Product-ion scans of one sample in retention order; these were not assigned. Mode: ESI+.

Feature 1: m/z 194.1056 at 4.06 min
```
79.0562;170
81.0700;64
92.0592;85
95.0870;91
107.0487;448
109.1001;74
119.0933;100
128.9837;79
131.0876;66
132.9883;102
135.0441;1000
147.0028;110
151.9045;66
152.9667;78
160.9522;117
177.1341;64
192.1112;62
```

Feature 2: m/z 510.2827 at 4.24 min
```
86.0972;62
145.1054;101
181.0233;70
205.0123;96
223.0346;101
247.9367;68
250.0723;80
304.9251;94
305.0352;140
319.2488;82
326.8914;62
328.1608;62
342.8808;57
398.1379;70
407.2926;60
431.2718;86
464.8445;74
467.2324;66
474.2439;80
475.2918;88
492.2684;82
510.2804;1000
```

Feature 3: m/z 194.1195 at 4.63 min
```
84.9532;29
98.0587;47
107.0507;238
108.0512;54
121.9589;55
131.0484;55
135.0441;1000
136.0477;114
137.1326;33
146.0937;64
155.0821;43
170.9148;51
174.8809;51
```

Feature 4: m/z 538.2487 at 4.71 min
```
90.9766;101
156.0774;81
171.0750;116
250.0819;86
308.9459;68
309.0158;93
332.8451;108
344.1441;131
345.8898;93
372.8364;81
387.8700;73
418.7491;111
420.8361;93
434.1276;68
445.8073;113
456.7468;65
472.8215;83
493.0531;96
502.2412;204
503.2245;159
520.2366;305
538.2513;1000
```

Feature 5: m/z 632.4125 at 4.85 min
```
245.1547;28
247.1712;37
319.2419;26
337.2515;29
338.2568;20
355.2623;1000
356.2655;292
357.2701;51
373.2733;214
374.2793;65
419.2645;21
428.2642;45
428.7706;21
429.2243;26
431.2780;218
432.2773;26
447.2418;192
448.2461;69
449.2817;19
465.2527;243
466.2540;102
483.2634;54
```

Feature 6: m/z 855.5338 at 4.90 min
```
131.1214;48
137.0767;64
197.1225;54
355.2630;98
431.2780;206
432.2798;153
447.2440;456
448.2452;270
453.2637;251
465.2501;537
466.2543;175
471.2679;46
483.2550;63
490.1982;47
633.8785;50
651.3772;106
651.8796;106
740.8864;54
744.0622;57
771.4008;51
771.9366;63
855.5271;1000
```

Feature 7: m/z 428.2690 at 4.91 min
```
145.0992;30
147.1172;41
159.1155;19
161.1336;22
187.1489;26
199.1483;41
213.1610;38
227.1402;22
245.1544;55
247.1656;26
259.1710;20
261.1862;28
273.1854;21
337.2537;65
338.2545;17
355.2629;1000
356.2668;291
357.2726;30
373.2740;51
393.2116;26
411.2239;40
412.2257;19
```

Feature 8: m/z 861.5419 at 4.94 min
```
86.0988;67
158.0835;58
227.1064;50
245.0799;51
355.2682;84
414.2967;190
415.3125;92
418.2459;55
431.2786;161
432.2833;103
432.3142;105
449.2823;50
453.2591;1000
454.2644;290
455.2549;63
465.2560;63
472.2923;68
502.2622;51
521.2621;54
651.3824;50
855.5106;53
861.5530;171
```

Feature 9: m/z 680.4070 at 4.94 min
```
84.0810;56
235.1960;48
267.1541;53
273.6989;52
355.2642;1000
356.2711;262
373.2702;340
374.2684;73
401.2527;72
410.2560;66
410.9872;48
428.7802;71
431.2839;48
437.2679;81
447.2338;128
465.2494;104
466.2596;76
507.2117;51
608.8472;60
623.4168;73
632.9127;102
651.3901;69
```

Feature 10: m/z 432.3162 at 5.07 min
```
86.0964;578
90.9774;506
95.0852;1000
119.0868;554
121.1059;578
132.0925;614
147.1181;831
158.9642;530
173.1310;446
215.1831;771
219.9390;626
224.9914;470
238.8849;662
252.2268;687
264.0143;566
266.9002;482
292.9135;614
297.2146;458
339.2775;590
342.8567;578
350.9572;494
377.2296;506
```

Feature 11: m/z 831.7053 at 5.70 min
```
86.0971;125
90.9767;161
120.0826;80
133.0596;90
158.9645;157
181.0583;92
184.0746;1000
226.9506;290
228.1741;82
288.9208;90
343.2116;112
370.0928;82
370.2810;93
421.8846;114
447.2645;122
455.2598;93
460.1141;92
488.8405;88
502.8687;80
510.8239;107
580.8990;80
747.0074;105
```

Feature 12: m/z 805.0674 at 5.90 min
```
357.2779;26
415.2816;1000
416.2852;212
417.2879;20
433.2918;163
434.2951;33
608.4189;30
608.9203;20
```

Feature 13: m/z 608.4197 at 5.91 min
```
135.1137;29
175.1490;39
195.1364;58
221.1538;47
247.1669;29
261.1843;32
275.2023;35
339.2626;41
340.2657;29
357.2783;1000
358.2815;328
359.2855;52
394.2625;44
403.2720;37
413.2405;29
431.2491;170
432.2540;33
449.2577;254
450.2593;79
467.2677;186
468.2717;61
608.4133;35
```

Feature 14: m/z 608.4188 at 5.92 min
```
147.1169;34
175.1475;35
195.1413;32
203.1419;26
221.1533;32
249.1837;33
261.1799;36
263.1994;29
321.2598;37
357.2777;1000
358.2819;296
359.2914;61
412.2663;28
412.7716;25
414.2420;30
431.2461;190
432.2498;97
449.2585;177
450.2578;81
453.2525;26
467.2654;78
608.4193;26
```

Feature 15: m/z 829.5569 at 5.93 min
```
85.0306;13
184.0740;174
261.0702;13
265.1068;14
303.1568;13
399.1903;13
415.2838;91
416.2869;37
425.2544;17
432.2540;14
433.2963;22
434.2883;14
437.1931;180
437.2633;1000
438.1976;65
438.2643;192
439.2710;89
455.2702;21
665.7265;13
825.5414;14
826.5450;14
829.5486;33
```

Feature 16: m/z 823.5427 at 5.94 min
```
148.1153;67
431.2537;355
435.2502;73
437.1912;139
437.2616;414
447.2398;48
449.2606;305
450.2536;67
451.2619;77
453.2007;51
455.2528;48
467.2659;273
468.2709;76
510.8056;59
587.8671;53
618.9044;53
624.4656;60
627.3915;96
627.8967;76
633.6500;54
711.1710;50
823.5369;1000
```

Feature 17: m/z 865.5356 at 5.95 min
```
80.9483;214
82.9455;51
186.8030;40
226.1168;51
281.1263;44
357.2815;60
433.2260;44
433.2996;53
437.2690;235
438.2636;140
473.2410;1000
474.2432;427
475.2315;135
476.2407;78
477.2475;57
481.2522;44
559.1736;46
571.3024;58
667.2017;42
769.1343;46
774.0802;50
843.9964;41
```

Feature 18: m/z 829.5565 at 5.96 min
```
184.0746;136
185.0772;22
237.1177;14
415.2832;105
416.2835;33
437.1926;335
437.2639;1000
438.1934;75
438.2677;336
439.2701;47
440.2694;18
455.2769;28
467.2672;14
627.3811;21
633.4200;17
633.9120;26
636.3765;15
758.5204;24
825.5406;41
826.6199;13
827.5297;18
829.5634;228
```

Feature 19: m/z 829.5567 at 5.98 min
```
184.0742;127
340.2655;11
358.2795;11
415.2806;99
416.2852;45
434.2928;21
435.1760;22
437.1409;12
437.1940;265
437.2635;1000
437.3615;12
438.1963;128
438.2674;267
439.2032;11
439.2676;43
440.7810;11
455.2816;27
473.2862;11
757.5060;40
758.5203;17
826.5461;21
829.5524;100
```

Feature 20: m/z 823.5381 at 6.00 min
```
317.1294;62
357.2933;81
415.2885;280
431.2518;362
432.2598;142
433.2946;109
437.1559;69
437.1925;262
437.2672;1000
449.2581;686
450.2194;77
450.2682;99
467.2641;253
565.2300;82
586.5718;67
609.8790;78
627.3920;165
628.3931;113
752.3293;71
756.4065;69
821.5165;65
823.5408;918
```

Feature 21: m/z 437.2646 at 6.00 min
```
81.0658;73
147.1142;165
164.1543;124
165.1237;81
179.1117;79
189.0788;116
201.1621;77
206.0165;77
207.1349;77
215.1801;171
227.2173;116
301.2138;184
320.8897;88
353.1717;75
357.2823;152
361.1812;79
395.2343;88
416.3363;88
432.2565;81
434.2474;113
435.2391;99
437.2668;1000
```

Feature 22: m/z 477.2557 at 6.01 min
```
107.0859;104
140.0642;163
226.0827;92
250.1776;125
337.1675;106
337.3025;151
367.6936;121
399.0128;104
413.2346;158
414.2410;239
415.2798;837
416.2871;381
417.2527;99
419.2515;270
427.7469;113
431.2481;877
432.2586;340
437.2622;404
439.2766;106
449.2565;1000
450.2585;624
468.2924;106
```

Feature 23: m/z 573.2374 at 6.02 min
```
160.0368;71
179.1034;76
239.0570;114
241.0597;71
244.2750;82
303.1212;63
316.1647;67
357.2626;76
365.6949;80
395.2086;76
431.2458;63
437.2659;1000
438.1983;63
438.2689;354
439.2674;67
451.2743;73
463.1836;69
505.2543;80
506.2559;63
511.2436;69
529.2339;82
533.1880;91
```

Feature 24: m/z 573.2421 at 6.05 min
```
113.0625;65
128.9525;60
158.9613;74
182.0779;74
199.9963;69
213.0451;74
213.0767;62
220.9313;85
226.9546;58
234.9151;90
244.9689;58
250.1750;51
264.8846;71
308.8568;104
323.1584;58
338.8667;85
346.8588;69
437.2592;1000
438.2668;304
505.2524;101
506.2471;120
513.1831;51
```

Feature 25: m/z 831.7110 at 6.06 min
```
90.9761;64
124.9992;54
158.9645;54
184.0724;1000
202.0877;37
226.9468;142
243.9368;39
283.9740;50
295.8905;39
356.9008;37
358.8220;42
437.1973;62
437.2660;320
437.3826;63
438.2651;83
439.2695;53
512.8647;38
573.2467;49
614.9968;48
641.2404;39
757.5140;39
829.5485;49
```

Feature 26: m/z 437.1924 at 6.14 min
```
84.0489;95
119.0871;93
140.9642;61
147.1168;108
163.1111;63
164.9301;101
168.9327;79
186.9162;67
234.9311;45
241.1076;55
284.9077;43
300.1258;75
321.2551;45
382.1755;107
395.3006;55
420.2126;110
435.2718;67
437.1905;1000
```

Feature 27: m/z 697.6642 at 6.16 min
```
90.9749;141
124.9990;72
135.0016;72
158.9638;108
218.9126;80
226.9570;78
228.9493;68
236.9184;80
292.8878;84
315.1506;74
340.9110;116
356.1539;74
359.2489;68
360.3257;1000
361.3282;345
423.1821;74
424.8524;82
437.2009;120
438.1967;70
503.0076;86
527.8072;76
664.3891;72
```

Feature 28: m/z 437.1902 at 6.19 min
```
107.9703;120
109.0630;49
121.1061;132
174.9608;93
175.1465;73
196.9819;54
226.0160;78
228.8950;71
232.9129;122
252.8531;83
258.0415;98
264.2677;95
265.2679;61
303.1162;51
306.9092;100
321.2162;88
370.0554;117
437.1923;1000
```

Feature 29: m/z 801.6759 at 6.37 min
```
86.0930;74
90.9806;35
125.0007;117
140.0660;33
174.9568;39
184.0733;1000
187.0815;42
200.9550;149
222.8808;45
226.9512;148
260.1806;40
264.9268;38
336.9305;62
352.8987;39
392.8747;34
413.1602;46
434.9670;36
462.8904;89
484.8919;38
612.7654;44
638.8574;34
799.6203;34
```

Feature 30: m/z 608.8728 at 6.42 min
```
106.9660;88
128.9498;73
135.1135;86
158.9652;71
162.0167;109
168.0759;77
189.1253;79
200.9522;1000
201.9554;96
217.1927;75
226.9497;205
252.8704;82
256.2032;71
268.9425;132
277.1004;92
300.3103;117
323.0983;79
336.9268;117
338.9438;96
377.2426;73
437.1797;92
461.1096;123
```

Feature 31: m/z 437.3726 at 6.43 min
```
106.9641;343
107.0833;432
123.0704;353
123.1166;353
124.1097;441
142.1243;275
154.0399;520
156.1383;363
158.9594;451
161.0561;373
174.9707;500
175.9733;627
177.1379;471
184.8897;794
185.8883;294
196.1744;353
211.0935;314
276.2280;294
377.1720;314
385.3033;735
403.3138;1000
419.2918;333
```

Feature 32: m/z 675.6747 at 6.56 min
```
90.9766;143
118.0507;112
158.9697;147
174.9854;82
178.9557;84
184.0712;122
200.9523;1000
201.9576;78
216.9384;80
237.2210;91
264.9265;88
335.0586;78
336.9272;314
338.3434;177
404.9160;105
413.1835;84
424.7697;88
438.3895;86
451.2000;78
491.1325;112
539.2484;143
673.2921;80
```

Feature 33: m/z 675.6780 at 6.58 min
```
86.0605;55
86.1046;73
111.1185;166
114.0975;65
124.9722;68
128.9568;63
132.9637;54
189.0687;63
200.9523;1000
226.0474;55
237.2072;63
240.2285;74
240.2693;70
303.2883;65
321.3225;81
332.9078;67
334.9201;62
336.9263;212
338.3456;101
448.8659;67
598.8695;63
673.9186;76
```

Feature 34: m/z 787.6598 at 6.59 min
```
86.0965;93
120.9892;29
124.9992;55
155.0090;32
174.9509;48
184.0740;1000
185.0742;32
190.1048;43
200.9515;160
242.9417;39
287.2133;32
310.9240;185
342.3174;30
378.9135;136
540.8229;41
598.8682;36
605.5504;30
611.2227;35
648.3214;30
693.3307;30
739.0153;30
767.5016;29
```

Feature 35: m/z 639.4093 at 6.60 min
```
90.9757;103
148.9363;84
184.8865;164
200.9510;437
218.0892;100
226.8755;203
227.9521;133
254.9208;103
264.9301;82
265.8716;82
283.2650;168
294.8642;171
296.9049;82
300.1208;84
301.1451;159
383.2155;119
437.2548;103
514.8973;86
613.2041;96
636.3788;91
636.5866;84
639.4121;1000
```

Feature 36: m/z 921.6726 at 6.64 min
```
158.9665;115
213.1113;160
226.9480;173
294.9451;118
310.9272;207
349.2637;126
361.0345;154
378.9152;364
446.9007;262
472.8994;178
582.6844;118
650.8633;139
670.6191;134
671.6071;191
692.7895;136
794.0209;115
794.6015;1000
795.6100;474
796.6122;175
853.6751;707
854.6826;715
855.6895;115
```

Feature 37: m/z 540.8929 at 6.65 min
```
90.9740;103
184.8862;168
200.9525;1000
201.9563;58
202.9572;86
202.9912;61
203.1068;67
216.9270;64
217.0793;55
226.8725;82
226.9487;61
252.2683;59
252.8816;79
256.2632;149
264.2699;332
284.2923;100
298.2819;74
304.3141;50
311.2924;105
312.2905;83
336.9215;61
473.3622;64
```

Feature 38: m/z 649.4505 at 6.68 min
```
174.9532;136
194.0824;110
200.9555;207
226.9510;117
242.8299;99
242.9357;99
247.2429;85
252.2762;108
254.9191;77
264.2672;124
284.8718;87
310.9258;122
311.2583;169
320.8583;101
343.2242;113
378.9003;108
429.1543;87
582.3354;113
633.3880;82
634.6382;92
647.4774;106
649.4497;1000
```

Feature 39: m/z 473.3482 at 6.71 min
```
88.0766;74
90.9770;41
132.9946;64
200.9512;191
201.9556;41
213.0578;44
261.1443;44
277.1353;37
294.9734;41
404.1750;53
455.2129;34
471.2998;47
471.3783;37
473.3483;1000
```

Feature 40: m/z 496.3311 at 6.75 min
```
83.0588;59
90.9769;495
128.9496;69
155.0157;52
158.9636;407
213.2389;72
226.8747;85
226.9509;1000
242.2417;52
263.2003;50
268.2678;53
294.9366;77
304.1237;79
310.1419;99
364.1307;67
424.2318;55
453.2482;98
476.9986;50
493.2094;55
494.2588;52
494.5666;59
496.3289;349
```

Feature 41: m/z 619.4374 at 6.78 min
```
123.9990;79
125.9951;67
243.9384;62
248.9793;76
274.9395;114
331.9588;108
332.9439;72
346.7795;70
350.8185;61
351.9526;66
353.9522;111
393.9705;138
413.9740;117
415.9693;87
455.9839;98
475.9991;220
477.9888;280
496.0070;97
540.0049;1000
541.0224;74
558.0162;289
619.4413;482
```

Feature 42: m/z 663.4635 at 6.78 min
```
128.9540;93
184.8885;121
186.8822;97
216.9279;117
223.9539;93
252.2658;77
264.2591;85
266.9808;87
273.1751;93
292.9558;83
311.2903;79
320.8632;256
336.9279;87
346.7911;113
352.9128;165
388.8697;79
481.1174;85
495.2678;77
569.3879;79
594.3753;77
661.4357;127
663.4681;1000
```

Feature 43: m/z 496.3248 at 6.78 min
```
83.0603;162
90.9774;760
91.9800;60
123.0789;65
157.0870;101
158.9646;844
159.9678;126
184.8900;56
193.1916;89
204.9170;71
226.8748;65
226.9511;1000
240.1063;78
244.8434;53
267.1602;56
283.2665;98
294.9413;51
311.9184;66
346.7873;93
357.1493;68
357.1965;60
494.2283;65
```

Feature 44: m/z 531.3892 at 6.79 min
```
90.9783;169
141.0839;42
148.9194;40
158.9626;100
182.8895;51
200.9537;102
209.0303;63
226.9519;63
252.8916;49
257.1581;60
283.2614;333
284.2550;39
323.0518;43
445.2448;37
480.4785;49
487.3149;49
493.3832;55
497.3955;37
528.3693;46
529.0961;51
529.4270;82
531.3885;1000
```

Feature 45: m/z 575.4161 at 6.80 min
```
83.0609;50
90.9791;35
136.0744;41
174.9520;31
182.1185;29
184.8893;48
200.9517;114
218.9938;40
226.9541;50
249.1131;41
254.8984;54
283.2624;29
310.8394;28
343.2159;24
391.1872;32
437.2532;55
447.3098;37
530.3266;41
535.3190;46
573.3707;49
573.4917;28
575.4136;1000
```

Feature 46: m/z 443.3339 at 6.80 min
```
128.9557;49
147.0578;93
149.0392;63
167.9920;50
172.9776;74
215.0848;57
262.8710;35
269.1390;47
280.2679;50
326.8582;39
376.3146;55
393.8144;91
443.3357;1000
```

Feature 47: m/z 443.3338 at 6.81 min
```
110.0472;38
128.9528;97
148.0894;40
165.0907;48
172.1342;73
261.1127;42
264.1160;32
293.1765;32
311.3073;47
339.2174;29
378.2480;34
417.1733;32
441.2639;28
441.2998;89
443.3366;1000
```

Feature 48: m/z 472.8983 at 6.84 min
```
90.9747;102
109.0678;149
133.9852;79
135.0046;98
184.8858;70
191.0350;158
191.8046;74
200.9520;1000
201.9559;88
202.9607;91
247.1312;102
250.1772;72
305.2038;51
407.3480;81
455.2574;112
458.2882;72
470.4005;93
471.1244;77
471.2650;84
471.3239;161
```

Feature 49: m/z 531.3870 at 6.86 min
```
90.9748;131
158.9623;190
185.8943;58
226.8822;70
226.9507;171
245.0715;54
247.1779;61
249.0119;73
282.0008;61
283.2628;640
284.2561;63
309.0611;51
311.2904;88
328.9769;54
359.2165;53
383.2474;53
433.3295;55
487.2732;92
491.0345;85
528.4901;77
529.3747;80
531.3901;1000
```

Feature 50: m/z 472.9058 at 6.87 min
```
90.9748;91
120.0869;126
138.0145;94
158.9658;61
175.1072;74
193.7736;94
200.9535;467
203.0235;87
222.9684;167
226.9479;150
240.2313;107
275.0853;54
298.2048;43
336.9220;54
415.2807;61
416.2646;104
471.3307;1000
```

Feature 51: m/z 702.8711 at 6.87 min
```
90.9759;134
106.9656;34
118.0481;48
127.1516;30
137.0172;29
149.0589;37
158.9644;235
184.0734;183
187.0401;31
200.9508;49
226.9510;1000
236.0973;34
238.9121;37
281.1803;37
294.9399;50
362.9228;92
372.1625;36
447.1041;38
524.1883;31
525.3473;29
632.9832;29
700.9788;40
```

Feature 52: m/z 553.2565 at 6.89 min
```
83.0602;40
90.9779;73
124.9364;27
222.9772;30
265.2754;46
271.0997;39
280.9889;27
282.2793;32
303.8252;26
331.3344;37
344.8512;30
353.2674;34
382.3902;27
419.1888;59
420.1927;29
471.1125;34
493.3419;27
545.5457;27
550.6294;304
551.3884;44
551.6306;94
553.2582;1000
```

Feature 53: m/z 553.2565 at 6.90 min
```
80.9504;19
90.9766;26
129.0611;19
156.9851;22
158.9593;42
226.9475;63
264.2741;75
277.1834;29
283.2611;30
298.3522;27
299.3461;36
311.2920;40
368.8099;23
411.3339;26
419.1793;61
420.1815;47
421.1848;27
496.3268;22
550.6283;198
551.5494;25
551.6295;61
553.2567;1000
```

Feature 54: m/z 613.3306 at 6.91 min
```
83.0600;1000
84.0605;128
119.0833;101
173.0220;93
176.0660;79
185.0735;97
200.9509;228
201.9559;87
226.9499;83
242.9363;106
256.2429;114
272.9744;101
284.3022;120
285.1077;81
309.0976;81
336.8343;89
336.9225;110
337.9918;83
539.3661;126
542.4106;89
610.6213;112
611.3080;116
```

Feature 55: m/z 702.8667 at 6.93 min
```
90.9767;98
125.0002;31
135.9502;29
158.9641;361
184.0754;196
226.9520;1000
227.9530;41
228.9565;27
275.2119;29
291.1903;25
294.8659;70
294.9350;48
362.9191;100
373.3177;28
394.2664;25
401.3049;30
430.9135;45
568.9752;31
652.1409;27
699.9769;42
700.4625;30
700.5645;38
```

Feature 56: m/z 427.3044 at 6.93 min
```
81.0163;49
90.9766;1000
114.0673;58
158.9622;587
184.8895;56
186.1180;48
189.0108;39
208.1028;38
226.9516;219
242.9165;38
267.0827;48
301.1416;43
302.2931;48
315.1197;172
317.1250;39
357.1419;126
360.8526;32
371.1654;45
375.1557;37
425.2924;114
425.3518;61
427.3047;438
```

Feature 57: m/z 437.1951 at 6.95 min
```
91.0556;71
93.0730;138
102.9586;58
113.0592;58
119.0839;71
123.0400;86
147.1142;63
149.1312;186
163.0343;82
165.0072;97
173.1277;78
184.8936;121
209.0797;69
211.1460;119
236.2066;89
245.1657;86
275.1968;58
357.2778;73
368.3150;63
419.2110;67
435.1896;76
437.1927;1000
```

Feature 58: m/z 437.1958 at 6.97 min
```
108.0546;60
141.1277;64
142.1203;71
163.0059;100
163.0403;52
165.0486;97
184.8889;771
195.9952;62
210.1805;66
235.0867;35
252.8743;107
254.9019;41
259.2067;85
265.1002;59
301.1833;52
357.1383;48
369.1548;59
371.1531;54
376.2394;55
391.1912;57
437.1941;1000
```

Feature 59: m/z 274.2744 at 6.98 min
```
84.0780;99
86.0603;64
88.0762;66
102.0915;105
106.0855;49
114.0926;86
174.1036;67
212.2336;66
217.1386;79
233.1346;56
254.2459;51
254.2578;69
255.1401;58
256.2565;157
274.2722;1000
```

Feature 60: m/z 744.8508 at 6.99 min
```
83.0600;51
125.0071;39
158.9640;66
180.1452;37
184.0721;289
185.8874;33
200.9518;1000
226.9484;70
268.9482;35
317.8865;33
336.9287;245
337.9282;100
404.9124;161
446.9243;35
463.2173;36
472.8947;36
540.8868;58
601.8964;34
605.5515;52
633.4727;37
741.5305;51
743.2021;46
```

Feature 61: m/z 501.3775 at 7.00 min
```
82.9440;23
83.0622;72
90.9771;1000
91.9790;73
120.9853;25
135.0831;30
158.9642;635
159.9677;23
184.8882;159
200.9528;56
205.1602;23
226.9499;373
240.2345;44
252.8771;93
257.1151;24
266.1672;26
274.1344;26
304.8646;25
357.1405;25
358.1409;28
369.6571;26
501.3769;693
```

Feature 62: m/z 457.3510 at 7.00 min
```
127.0793;36
178.9003;40
181.1209;39
184.8875;207
185.8865;43
213.2391;32
218.9139;35
224.0985;31
227.1854;35
252.8796;63
254.8766;30
261.1308;30
317.1824;30
341.2009;39
347.2929;38
361.1373;31
375.0113;29
419.3264;32
441.2971;34
455.2936;31
455.3415;43
457.3522;1000
```

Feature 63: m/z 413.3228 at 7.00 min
```
80.9480;44
90.9810;54
95.0828;37
104.0603;46
119.0905;36
136.0521;42
140.0721;49
205.0922;54
211.0253;45
226.9483;50
237.1624;67
262.0729;40
295.0834;52
301.1347;38
343.2217;53
364.0809;48
367.1531;62
371.1572;36
411.1905;61
411.2336;49
411.3110;42
413.3229;1000
```

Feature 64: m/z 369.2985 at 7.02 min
```
164.9191;114
177.0861;85
184.8884;460
186.8862;90
198.9154;119
203.1455;93
223.0973;111
229.0036;79
266.9946;87
296.2948;66
301.2109;85
369.3007;1000
```

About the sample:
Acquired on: maXis
Method: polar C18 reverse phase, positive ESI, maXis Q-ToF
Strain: Propionibacterium acnes HL013PA1
Medium: fecal culture medium with bile salts
Extract: methanol
Time: 72 h anaerobic incubation
Run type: medium control
Title: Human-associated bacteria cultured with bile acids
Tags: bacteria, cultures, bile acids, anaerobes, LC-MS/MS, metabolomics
